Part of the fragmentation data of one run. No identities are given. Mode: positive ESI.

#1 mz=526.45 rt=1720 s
175.123|15
193.179|6
210.138|21
228.178|100
281.230|24
367.351|7
385.434|7
417.260|7
438.303|9
462.202|7
465.201|17
466.158|12
467.216|16
468.353|10
482.297|32
483.224|33
488.240|11
490.244|13
498.344|10
499.424|11
508.285|63
509.148|62

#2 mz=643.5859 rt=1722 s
217.275|18
253.035|16
334.011|19
335.285|17
455.148|16
461.121|22
474.487|21
481.362|20
515.188|39
563.310|25
564.086|17
575.338|28
584.307|30
597.042|16
598.547|24
599.220|70
600.278|40
601.269|20
607.235|26
607.981|17
625.338|100
626.202|56

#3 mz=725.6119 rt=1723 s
244.889|4
330.232|5
368.073|4
387.097|6
428.075|5
431.093|100
445.442|12
447.152|7
449.042|9
470.335|5
549.452|7
597.410|10
657.380|4
678.955|4
681.466|8
682.723|6
683.256|4
689.386|4
702.314|4
706.859|5
707.379|21
708.082|10

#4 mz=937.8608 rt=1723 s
327.171|36
417.202|85
431.042|100
448.938|63
463.141|28
479.400|28
490.557|33
531.398|32
558.264|21
564.193|40
625.516|31
666.324|39
669.564|22
699.309|22
712.316|39
810.083|26
810.684|26
815.480|28
866.456|32
870.393|48
892.248|56
921.321|34

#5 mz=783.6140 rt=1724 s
318.160|9
325.088|11
329.096|22
343.246|11
364.429|13
387.212|9
388.211|10
445.081|11
470.985|10
507.292|12
519.249|15
579.083|9
596.996|9
639.262|13
655.040|23
665.338|9
683.590|10
704.365|12
734.202|11
739.146|22
764.731|28
765.395|100

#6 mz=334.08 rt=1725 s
231.168|8
246.116|5
260.192|7
261.168|6
272.210|12
273.224|6
274.204|15
275.062|11
287.134|6
288.119|21
289.120|12
290.190|18
291.142|10
292.174|11
293.166|5
298.104|5
302.096|10
305.144|7
306.112|22
315.126|33
316.178|100
317.107|13

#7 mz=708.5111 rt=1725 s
607.277|22
628.333|3
663.349|100
664.608|3
680.069|2
690.408|5

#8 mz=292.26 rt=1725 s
189.920|5
204.044|5
205.972|4
217.983|4
219.158|100
232.118|8
233.071|5
234.123|8
236.213|6
246.113|17
247.132|5
248.055|11
249.171|6
250.024|5
251.156|3
256.130|5
260.234|5
264.195|14
265.122|5
274.206|59
275.111|23
276.997|5

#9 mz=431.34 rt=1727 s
137.038|2
259.028|2
303.107|3
343.145|4
357.249|3
358.189|4
363.049|7
368.118|2
369.322|5
371.283|5
372.228|7
373.075|3
385.103|7
386.118|6
387.113|12
388.194|4
389.249|3
395.875|3
403.036|4
404.420|2
413.306|100
414.152|16

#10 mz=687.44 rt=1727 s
319.297|12
363.313|11
369.395|15
378.974|13
415.202|23
431.414|14
472.993|11
489.201|14
559.396|35
563.124|17
619.185|14
625.313|16
630.865|11
641.020|62
643.151|23
643.983|24
651.564|19
659.322|13
659.910|18
668.524|36
669.336|100
670.246|20

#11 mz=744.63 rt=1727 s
301.055|17
307.027|12
349.238|10
377.851|12
402.318|10
409.112|11
429.995|13
432.279|13
536.400|11
603.671|17
616.231|13
617.414|13
635.317|11
645.415|14
670.083|17
683.133|17
701.171|12
707.155|10
708.613|19
725.928|18
726.467|100
727.419|37

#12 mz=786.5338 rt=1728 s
396.218|2
409.325|4
412.174|2
441.394|4
531.285|4
532.732|2
582.098|4
587.734|3
607.082|6
607.637|4
625.063|3
658.696|4
663.280|100
695.244|3
713.912|2
726.435|4
742.558|4
744.374|8
750.906|4
751.601|2
767.444|5
768.560|3

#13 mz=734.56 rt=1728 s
369.249|21
387.362|19
432.438|17
442.044|15
443.156|33
451.054|17
475.038|23
489.056|19
504.390|18
569.281|27
646.432|17
655.485|19
671.173|26
689.298|18
690.246|21
690.781|26
698.055|35
698.583|15
706.846|17
716.190|100
716.711|43
717.341|20

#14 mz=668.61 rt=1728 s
329.832|12
345.196|18
409.474|25
413.406|10
414.720|9
433.289|20
493.290|10
503.593|9
507.174|9
511.175|9
516.002|13
523.241|10
572.512|9
613.271|12
624.313|19
625.303|53
629.114|10
630.403|9
632.724|18
640.323|17
650.386|100
651.250|46

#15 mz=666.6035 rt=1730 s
335.342|32
466.051|40
481.247|36
498.146|63
554.392|76
556.910|35
587.371|46
602.478|64
603.567|49
607.452|53
608.509|66
609.202|76
610.434|100
620.024|48
621.251|66
622.151|70
623.401|72
629.380|49
630.271|45
638.384|40
648.017|81
648.962|82

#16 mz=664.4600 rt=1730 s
495.309|3
551.194|13
552.193|28
607.249|32
608.245|100

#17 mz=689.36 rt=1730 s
355.299|36
375.227|35
381.469|27
444.291|27
472.270|40
515.390|24
517.173|26
525.372|42
561.452|65
605.664|22
607.214|21
609.393|44
615.150|34
629.129|26
632.382|61
633.425|25
645.427|35
653.016|57
670.425|39
671.183|100
671.842|59
689.353|53

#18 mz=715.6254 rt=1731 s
284.012|13
324.233|10
333.974|11
417.268|10
425.077|10
443.143|13
446.489|30
513.408|12
528.254|12
550.227|11
553.062|9
587.393|55
611.299|10
643.046|21
652.351|17
653.279|9
653.826|19
657.518|29
671.540|24
679.109|52
697.259|100
699.482|11

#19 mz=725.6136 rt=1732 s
413.126|12
431.168|90
432.262|100
446.299|16
448.906|19
450.086|12
472.180|12
473.357|31
481.234|13
561.325|12
598.140|12
627.503|15
641.125|18
658.033|11
680.371|13
682.205|19
683.582|13
684.303|16
690.297|12
694.223|19
708.175|42
708.774|27

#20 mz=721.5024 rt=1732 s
321.209|17
426.931|28
429.293|22
444.901|23
465.021|21
489.126|20
536.543|15
545.379|35
555.624|18
593.283|42
594.587|15
619.207|21
659.592|25
661.405|25
663.163|19
673.444|23
678.307|24
683.231|20
685.244|72
693.081|48
703.210|100
712.381|15

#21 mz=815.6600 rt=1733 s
332.250|4
371.009|4
415.196|5
477.113|5
481.199|4
497.418|5
505.295|4
530.261|5
672.708|5
683.304|10
687.166|12
699.301|10
725.761|12
753.139|5
757.405|100
759.041|4
771.651|5
773.344|40
775.141|6
778.840|7
797.289|12
799.581|9

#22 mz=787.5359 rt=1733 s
381.088|14
387.462|10
398.258|8
431.388|16
440.210|9
445.029|10
446.916|8
489.077|7
525.290|10
611.279|9
655.480|11
659.349|31
664.337|100
673.240|9
685.293|19
687.545|8
741.564|10
743.535|38
750.984|23
755.052|7
769.059|45
772.477|8

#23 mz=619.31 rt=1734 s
499.431|100
500.420|13
539.346|12
540.515|2
561.158|2
575.373|3
601.245|9

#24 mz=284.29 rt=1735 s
87.862|20
101.871|21
115.918|8
130.015|8
158.017|12
186.217|9
200.254|11
223.984|22
225.178|11
226.105|14
228.034|10
238.102|14
239.062|11
240.185|19
241.072|17
242.101|24
242.986|14
256.046|26
257.078|11
266.107|100
267.118|39
269.209|8

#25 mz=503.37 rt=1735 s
192.908|17
282.174|12
315.324|17
331.169|12
375.280|20
391.185|12
403.195|16
416.186|13
435.233|14
440.185|11
443.160|29
444.097|28
445.086|34
458.188|17
459.326|62
460.196|18
472.004|12
475.249|20
476.275|14
485.113|78
486.226|61
487.146|100

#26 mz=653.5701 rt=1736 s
201.117|21
215.169|19
227.023|8
298.065|8
341.022|12
342.172|8
354.310|7
381.192|12
383.312|59
389.188|19
401.428|20
517.263|8
525.354|14
531.533|8
591.905|9
609.424|20
610.397|10
615.334|8
617.407|10
624.223|9
635.249|100
636.069|25

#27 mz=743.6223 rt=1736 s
324.066|12
357.091|9
395.864|11
414.010|9
450.657|14
489.143|10
578.450|12
584.342|13
613.807|10
615.470|26
616.243|20
623.415|9
625.181|9
641.373|14
663.552|15
664.201|11
697.110|20
701.325|10
713.297|9
715.470|19
725.327|100
726.279|12

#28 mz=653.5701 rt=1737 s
190.961|2
229.178|3
233.147|3
302.180|3
355.304|3
369.282|5
373.139|2
383.286|18
384.307|3
389.311|4
402.381|3
475.512|3
527.246|5
568.351|2
608.111|3
609.883|4
610.568|4
627.223|3
635.750|7
636.356|13
637.280|13
653.576|100

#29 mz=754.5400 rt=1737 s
336.148|3
339.962|2
403.326|2
427.410|2
450.179|3
451.074|2
571.426|16
594.526|2
630.153|2
695.304|100
718.318|5
719.370|2
736.378|10

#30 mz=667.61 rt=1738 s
297.057|18
301.197|17
371.155|30
387.229|22
394.076|21
507.466|16
512.679|24
535.043|18
539.250|45
564.928|21
598.664|18
603.520|30
610.289|16
623.468|26
624.190|51
625.839|19
631.354|47
631.950|22
649.224|100
650.054|55
650.760|18
653.596|23

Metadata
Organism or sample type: Ircinia campana
Mass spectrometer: 7T LTQ FT Ultra, Thermo Fisher Scientific
Method: reverse phase LC, positive ESI, FT-ICR
Setting: near-shore hard bottom reef
Material: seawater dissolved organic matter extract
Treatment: exhalent seawater
Project: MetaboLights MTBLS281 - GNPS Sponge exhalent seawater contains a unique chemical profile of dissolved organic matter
